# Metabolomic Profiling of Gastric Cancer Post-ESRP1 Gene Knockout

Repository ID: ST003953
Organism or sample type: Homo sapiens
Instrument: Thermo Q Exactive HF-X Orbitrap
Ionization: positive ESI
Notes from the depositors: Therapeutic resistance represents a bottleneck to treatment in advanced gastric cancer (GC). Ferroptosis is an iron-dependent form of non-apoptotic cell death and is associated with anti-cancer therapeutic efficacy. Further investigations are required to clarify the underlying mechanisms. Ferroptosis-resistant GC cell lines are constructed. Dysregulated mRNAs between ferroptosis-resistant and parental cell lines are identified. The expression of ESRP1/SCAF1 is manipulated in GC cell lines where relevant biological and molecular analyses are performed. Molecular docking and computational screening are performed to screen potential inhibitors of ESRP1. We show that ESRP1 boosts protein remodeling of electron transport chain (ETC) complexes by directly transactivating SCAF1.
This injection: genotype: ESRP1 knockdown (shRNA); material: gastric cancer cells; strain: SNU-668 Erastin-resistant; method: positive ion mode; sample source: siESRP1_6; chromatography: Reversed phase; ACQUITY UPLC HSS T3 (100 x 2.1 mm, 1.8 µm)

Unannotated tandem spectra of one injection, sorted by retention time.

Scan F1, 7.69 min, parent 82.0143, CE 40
# ++++ (> 70 %)
71.030
# +++ (30–70 %)
62.024
# ++ (10–30 %)
82.014
# + (≤ 10 %)
55.055,80.035,53.019

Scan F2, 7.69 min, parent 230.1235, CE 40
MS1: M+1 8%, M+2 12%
# ++++ (> 70 %)
86.993,147.050
# +++ (30–70 %)
105.004,68.983,128.019,84.960
# ++ (10–30 %)
110.009,170.066,148.052,165.061,129.040,224.932,164.992,206.922,87.994
# + (≤ 10 %)
82.014,207.040,184.955,189.097,106.005,183.957,100.024,129.020,69.984,190.989,220.941,123.014,146.981

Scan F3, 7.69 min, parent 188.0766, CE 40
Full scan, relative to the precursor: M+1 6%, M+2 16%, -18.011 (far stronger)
# ++++ (> 70 %)
86.993
# +++ (30–70 %)
105.003,68.983,147.050
# + (≤ 10 %)
128.019,146.031,165.062,129.040,110.009,123.014,100.025,118.035

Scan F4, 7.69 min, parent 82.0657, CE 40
# ++++ (> 70 %)
71.030,62.024
# + (≤ 10 %)
55.055,53.019,80.035

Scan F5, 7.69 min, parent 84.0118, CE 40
# ++++ (> 70 %)
72.028
# +++ (30–70 %)
63.023
# ++ (10–30 %)
84.012
# + (≤ 10 %)
81.034,56.965

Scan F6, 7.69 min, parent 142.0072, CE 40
# ++++ (> 70 %)
58.998,119.988
# +++ (30–70 %)
117.040,100.024,82.014,60.951,101.977
# ++ (10–30 %)
118.992,137.998,77.009,99.029,118.968,101.026,119.038,59.999,119.056,118.038,135.050,59.955,100.981
# + (≤ 10 %)
83.015,58.066,113.964,59.931,137.002,140.056,58.954,100.957

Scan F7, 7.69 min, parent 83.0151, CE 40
# ++++ (> 70 %)
71.030
# +++ (30–70 %)
62.024
# ++ (10–30 %)
72.028
# + (≤ 10 %)
63.023,55.055,80.035,83.015

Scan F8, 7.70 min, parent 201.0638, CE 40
# ++++ (> 70 %)
117.990
# +++ (30–70 %)
99.980,76.964,190.988
# ++ (10–30 %)
136.001,58.954,137.021,117.040,172.978,155.031,160.037,116.988,58.998,162.994,98.978,118.992,144.983,119.055,99.029,134.999,178.048
# + (≤ 10 %)
156.037,141.006,157.071,94.975,100.024,191.990,82.014

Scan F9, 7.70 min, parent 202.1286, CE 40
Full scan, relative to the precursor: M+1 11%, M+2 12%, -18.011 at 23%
# ++++ (> 70 %)
119.988
# +++ (30–70 %)
78.962,117.040,101.977,58.998,119.055,118.991,99.029,156.038,137.998
# ++ (10–30 %)
157.071,192.986,191.990,100.024,60.951,82.014,117.990,140.056,77.965,100.981,139.019,99.979,137.000,162.034,157.028,142.072,137.066,180.045

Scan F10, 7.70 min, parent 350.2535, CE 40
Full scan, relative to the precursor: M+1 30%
# ++++ (> 70 %)
350.252,322.258
# +++ (30–70 %)
340.269
# ++ (10–30 %)
320.242,323.260
# + (≤ 10 %)
341.270,302.231,304.248,318.227,321.245,284.912,248.935,332.239,222.134,300.213,266.947,208.116,190.988,338.253,208.955,285.914,236.148,68.982,230.924,249.934,305.251,210.952,316.211

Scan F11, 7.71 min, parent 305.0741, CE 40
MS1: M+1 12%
# ++++ (> 70 %)
220.981
# +++ (30–70 %)
202.971
# ++ (10–30 %)
263.028,219.985,192.986,174.976,201.974,218.984
# + (≤ 10 %)
221.983,156.965,262.031,191.991,146.981,245.019,164.992,118.987,200.973,203.970,100.975,264.033,190.988,184.962,173.979,128.971,193.988,172.978,136.996,222.895

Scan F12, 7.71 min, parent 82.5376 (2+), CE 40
# ++++ (> 70 %)
71.030
# +++ (30–70 %)
62.024
# ++ (10–30 %)
71.530,72.028,100.024
# + (≤ 10 %)
62.525,63.023,55.055,80.035,82.537

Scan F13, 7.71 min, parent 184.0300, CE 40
# ++++ (> 70 %)
119.988
# +++ (30–70 %)
101.977,117.040
# ++ (10–30 %)
137.998,60.951,101.026,116.972,99.029,114.956,102.022,117.978,83.015,119.037,118.041,157.071,143.003,84.012,145.034,119.019
# + (≤ 10 %)
100.024,115.964,141.057,120.989,101.952,82.014,163.995,59.999,101.009

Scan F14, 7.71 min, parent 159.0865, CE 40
# ++++ (> 70 %)
117.990,76.964
# +++ (30–70 %)
99.980,117.040,58.954
# ++ (10–30 %)
136.001,99.029,58.998,94.975,100.024,82.014,119.055
# + (≤ 10 %)
135.050,118.041,118.992,137.021,155.033,84.960,140.055,119.037,128.019,100.981,77.009,137.001,137.066,141.006,157.071,75.983

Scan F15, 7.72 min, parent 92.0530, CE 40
# ++++ (> 70 %)
82.014
# +++ (30–70 %)
71.030,84.012,80.036
# ++ (10–30 %)
66.022,89.002,83.015

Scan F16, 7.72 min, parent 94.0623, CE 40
# ++++ (> 70 %)
71.030,62.024
# ++ (10–30 %)
82.014,72.028,63.023
# + (≤ 10 %)
53.019,83.015

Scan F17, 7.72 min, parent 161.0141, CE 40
# ++++ (> 70 %)
119.988,78.962
# +++ (30–70 %)
101.977,58.998,60.951,117.040
# ++ (10–30 %)
137.998,128.019,77.965,118.992,96.972,119.037,99.029,110.009,119.056,59.955,157.070,100.981,101.026
# + (≤ 10 %)
76.964,77.009,118.041,59.999,68.983,82.014,133.065,100.024,139.019

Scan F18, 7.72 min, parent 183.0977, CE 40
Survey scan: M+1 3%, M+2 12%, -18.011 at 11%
# ++++ (> 70 %)
100.024,82.014,117.040,119.988
# +++ (30–70 %)
113.964,58.998,119.056,99.029,101.977,140.056
# ++ (10–30 %)
105.034,118.991,162.993,134.999,137.998,116.989,60.951,141.959,118.036,142.072,100.981,56.943,101.026,172.978,97.969,137.066,144.983,117.990

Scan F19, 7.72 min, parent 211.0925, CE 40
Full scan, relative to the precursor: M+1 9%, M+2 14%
# ++++ (> 70 %)
128.019,86.993
# +++ (30–70 %)
68.983,147.050,110.009,105.003
# ++ (10–30 %)
82.014,129.020,100.024,170.066
# + (≤ 10 %)
87.994,165.060,129.040,111.010,146.030,148.051,69.983,164.991,182.957,151.035,192.941,106.004,164.946,83.015,147.007,188.078,101.025

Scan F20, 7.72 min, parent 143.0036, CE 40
# ++++ (> 70 %)
119.988
# +++ (30–70 %)
60.951,101.977,137.998
# ++ (10–30 %)
60.996,59.999,102.022,101.026,119.037,120.989,118.041
# + (≤ 10 %)
83.015,84.012,58.999,61.952,102.978,138.999,84.960,78.009,100.029,79.006,118.968,116.972,58.066,137.048

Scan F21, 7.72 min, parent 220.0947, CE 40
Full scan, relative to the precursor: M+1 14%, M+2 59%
# ++++ (> 70 %)
76.964
# +++ (30–70 %)
117.991,137.021,155.032
# ++ (10–30 %)
99.980,58.954,136.001,178.048,160.037,202.971,201.974,94.975,192.986,191.989,77.965
# + (≤ 10 %)
197.078,118.989,137.000,84.961,138.021,174.977,179.067,173.979,58.998,117.040,157.071,156.034,163.994

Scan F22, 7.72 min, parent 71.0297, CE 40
# ++++ (> 70 %)
71.030
# +++ (30–70 %)
62.024
# ++ (10–30 %)
55.055
# + (≤ 10 %)
62.525,57.058,63.023

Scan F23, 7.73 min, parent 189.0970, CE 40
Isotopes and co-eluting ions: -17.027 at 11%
# ++++ (> 70 %)
86.993,105.003
# +++ (30–70 %)
68.983,147.050
# ++ (10–30 %)
87.994
# + (≤ 10 %)
106.004,69.983,148.051,165.061,123.014,129.041,84.960

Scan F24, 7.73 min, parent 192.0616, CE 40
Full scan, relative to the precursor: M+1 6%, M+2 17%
# ++++ (> 70 %)
128.019
# +++ (30–70 %)
110.009,68.983
# ++ (10–30 %)
82.014,100.025,86.993,129.021,182.956,170.066
# + (≤ 10 %)
146.029,88.991,147.051,181.961,69.984,111.010,107.002,105.003,151.036,70.980,55.055,161.128,181.035,87.994,107.960,83.015,90.904,170.133,149.941

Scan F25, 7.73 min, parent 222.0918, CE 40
# ++++ (> 70 %)
78.961,198.926
# +++ (30–70 %)
119.988,139.019,157.029,128.019,68.983,200.077
# ++ (10–30 %)
101.977,162.035,60.951,110.009,180.043,137.999,96.973,199.926,82.014,86.993,84.960,216.938,149.023
# + (≤ 10 %)
163.040,79.962,199.077,180.960,203.974,180.917,156.974

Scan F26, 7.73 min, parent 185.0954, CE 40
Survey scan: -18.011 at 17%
# ++++ (> 70 %)
84.960
# ++ (10–30 %)
145.035,116.972,117.980,114.957,102.022,84.012,119.037
# + (≤ 10 %)
117.040,120.989,115.965,60.996,145.009,164.991,163.047,162.995,98.961,121.984,121.052,136.997,125.986,142.052,118.986,101.026,118.041,119.988,99.029,143.959

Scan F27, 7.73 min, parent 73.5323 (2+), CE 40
# ++++ (> 70 %)
71.030
# +++ (30–70 %)
62.024
# ++ (10–30 %)
100.025,71.530,82.014,72.028
# + (≤ 10 %)
62.525,63.023,80.035,101.026,118.035

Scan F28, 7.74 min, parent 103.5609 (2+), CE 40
# ++++ (> 70 %)
71.030
# +++ (30–70 %)
62.024,100.025,82.014
# ++ (10–30 %)
71.530,72.028
# + (≤ 10 %)
80.035,62.525,101.026,83.015,102.022,63.023,82.538,118.035,84.011,80.536,61.085,73.532

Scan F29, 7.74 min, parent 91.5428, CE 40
# ++++ (> 70 %)
82.014
# +++ (30–70 %)
71.029
# ++ (10–30 %)
56.966,73.048,83.016,65.039,66.022,80.037,84.011
# + (≤ 10 %)
62.024,59.050,70.999,58.999,73.085

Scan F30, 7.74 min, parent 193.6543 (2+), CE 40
# ++++ (> 70 %)
170.638
# +++ (30–70 %)
171.139
# ++ (10–30 %)
210.952,179.644,130.017,129.021,171.638,161.632,170.065,55.055
# + (≤ 10 %)
211.953,135.044,114.576,182.957,121.584,180.144,69.070,111.010,161.127,112.006,147.050,68.982,128.019,212.950,70.980,180.643,163.038,162.134

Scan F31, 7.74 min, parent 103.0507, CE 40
# ++++ (> 70 %)
71.030
# +++ (30–70 %)
62.024,100.025,82.014
# + (≤ 10 %)
80.035,101.026,83.015

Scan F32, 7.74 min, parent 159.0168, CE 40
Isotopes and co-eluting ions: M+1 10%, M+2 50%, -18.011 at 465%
# ++++ (> 70 %)
117.991
# +++ (30–70 %)
76.964,99.980,117.040,58.954,136.001
# ++ (10–30 %)
99.029,58.998,94.975,100.024,82.014
# + (≤ 10 %)
119.055,135.050,118.041,118.992,137.022,155.033,140.056,84.960,137.001,100.981,77.009,119.037,141.006,137.067,113.964,128.019,157.070

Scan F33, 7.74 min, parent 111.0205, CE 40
# ++++ (> 70 %)
88.005,70.980,69.983,88.991,87.994
# +++ (30–70 %)
101.026,102.022,83.015,84.012,106.005,107.001
# ++ (10–30 %)
89.002,68.983,79.000,86.993,97.010,56.965,82.014,100.024
# + (≤ 10 %)
69.070,105.004,79.997,79.019,98.008,70.013,55.055,70.959,79.055

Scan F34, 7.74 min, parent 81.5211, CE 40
# ++++ (> 70 %)
71.030
# +++ (30–70 %)
62.024
# + (≤ 10 %)
79.055,53.019

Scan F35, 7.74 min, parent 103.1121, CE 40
# ++++ (> 70 %)
71.030
# +++ (30–70 %)
62.024,82.014,100.025
# + (≤ 10 %)
80.035,101.026,83.015,56.965,60.081,61.085

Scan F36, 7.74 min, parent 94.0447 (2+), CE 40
# ++++ (> 70 %)
71.030,62.024
# ++ (10–30 %)
71.530,72.028,62.525,82.014,63.023
# + (≤ 10 %)
100.025,82.537,80.035,53.019,84.012,73.532,83.015

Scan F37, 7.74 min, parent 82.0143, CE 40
# ++++ (> 70 %)
71.030
# +++ (30–70 %)
62.024
# ++ (10–30 %)
82.014
# + (≤ 10 %)
55.055,80.035,53.019

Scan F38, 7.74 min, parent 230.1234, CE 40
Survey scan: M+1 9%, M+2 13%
# ++++ (> 70 %)
86.993,147.050
# +++ (30–70 %)
105.004,68.983,128.019,84.960
# ++ (10–30 %)
170.067,110.009,165.061,224.932,148.052,206.923,129.040
# + (≤ 10 %)
87.994,82.015,164.992,184.954,189.098,207.039,106.005,69.984,183.958,100.025,147.008,129.021,147.076,207.973,146.030

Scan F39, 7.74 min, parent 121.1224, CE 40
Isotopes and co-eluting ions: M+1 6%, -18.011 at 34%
# ++++ (> 70 %)
93.070,79.055,107.074
# +++ (30–70 %)
64.935,62.905

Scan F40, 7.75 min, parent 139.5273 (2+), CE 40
# ++++ (> 70 %)
117.040
# +++ (30–70 %)
116.972,99.029
# ++ (10–30 %)
117.991,135.050,99.980
# + (≤ 10 %)
58.954,56.965,100.024,57.935,98.962,136.002,128.019,82.014,117.009,116.013,110.009,98.999,216.968,69.034

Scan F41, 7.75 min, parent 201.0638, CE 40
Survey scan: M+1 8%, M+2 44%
# ++++ (> 70 %)
117.991
# +++ (30–70 %)
76.964,99.980,190.988,136.001
# ++ (10–30 %)
58.954,137.021,116.989,172.978,156.038,117.040,162.994,160.037,98.978,155.030,144.983,134.999,118.992,58.998,119.055,178.048,99.030,141.006
# + (≤ 10 %)
191.989,94.975,100.024,157.071,126.973

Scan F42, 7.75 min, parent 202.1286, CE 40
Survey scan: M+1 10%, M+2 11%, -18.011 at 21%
# ++++ (> 70 %)
119.988
# +++ (30–70 %)
78.962,101.977,117.040,58.998,118.991,156.038,119.055,99.029,137.998
# ++ (10–30 %)
100.024,60.951,191.990,157.070,192.986,82.014,117.990,77.965,157.028,139.019,140.056,100.982,99.979,137.000,162.035,142.071,180.045,137.066

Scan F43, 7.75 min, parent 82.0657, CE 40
# ++++ (> 70 %)
71.030
# +++ (30–70 %)
62.024
# + (≤ 10 %)
55.055,80.035,53.019

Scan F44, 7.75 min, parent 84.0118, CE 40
# ++++ (> 70 %)
72.028
# +++ (30–70 %)
63.023
# ++ (10–30 %)
84.012
# + (≤ 10 %)
81.034,56.966,53.003

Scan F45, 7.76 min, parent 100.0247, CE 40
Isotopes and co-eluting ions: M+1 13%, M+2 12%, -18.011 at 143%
# ++++ (> 70 %)
58.954
# ++ (10–30 %)
100.025,82.014,59.955
# + (≤ 10 %)
88.005,89.002,58.998,83.015,58.029

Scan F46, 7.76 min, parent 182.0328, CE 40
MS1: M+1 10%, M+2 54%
# ++++ (> 70 %)
117.991
# +++ (30–70 %)
99.980,100.024,113.964,82.014
# ++ (10–30 %)
117.040,136.001,105.034,58.954,58.998,119.055,140.056,99.029,141.006,118.992,141.959,162.993
# + (≤ 10 %)
97.969,134.999,56.943,118.034,116.988,100.981,142.071,159.018,137.066,172.978,72.937

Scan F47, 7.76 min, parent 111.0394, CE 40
# ++++ (> 70 %)
69.983,70.980,87.994,88.990
# +++ (30–70 %)
88.005,101.026,83.015,102.022,84.012,106.004
# ++ (10–30 %)
107.001,89.002,68.983,86.993,78.999,56.966
# + (≤ 10 %)
100.025,69.070,97.010,82.014,105.003,55.055,98.007,79.018,70.040,70.958,79.997,70.942

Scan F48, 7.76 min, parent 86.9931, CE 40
# ++++ (> 70 %)
68.983,86.993
# +++ (30–70 %)
70.066
# ++ (10–30 %)
55.055,69.984,60.045
# + (≤ 10 %)
69.071,70.022,56.050

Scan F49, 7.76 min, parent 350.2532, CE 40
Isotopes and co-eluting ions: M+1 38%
# ++++ (> 70 %)
350.253,322.258
# +++ (30–70 %)
340.269
# ++ (10–30 %)
320.242,323.260
# + (≤ 10 %)
341.269,284.911,304.247,321.244,248.935,302.233,222.133,332.244,318.227,208.955,338.251,300.216,236.150,190.989,285.916,208.116,210.951,340.363,249.935,68.982,172.978,190.944,86.992

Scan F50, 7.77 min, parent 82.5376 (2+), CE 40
# ++++ (> 70 %)
71.030
# +++ (30–70 %)
62.024
# ++ (10–30 %)
71.530,72.028,100.025,62.525
# + (≤ 10 %)
63.023,55.055,80.035

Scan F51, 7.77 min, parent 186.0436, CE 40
# ++++ (> 70 %)
84.960
# ++ (10–30 %)
145.035,121.994,145.009,103.984,117.040
# + (≤ 10 %)
163.047,85.973,162.993,163.021,102.970,140.004,68.983,125.986,86.993,99.030,127.024,146.034,118.967,127.000,119.975,116.951,105.003,119.037,135.050,164.043
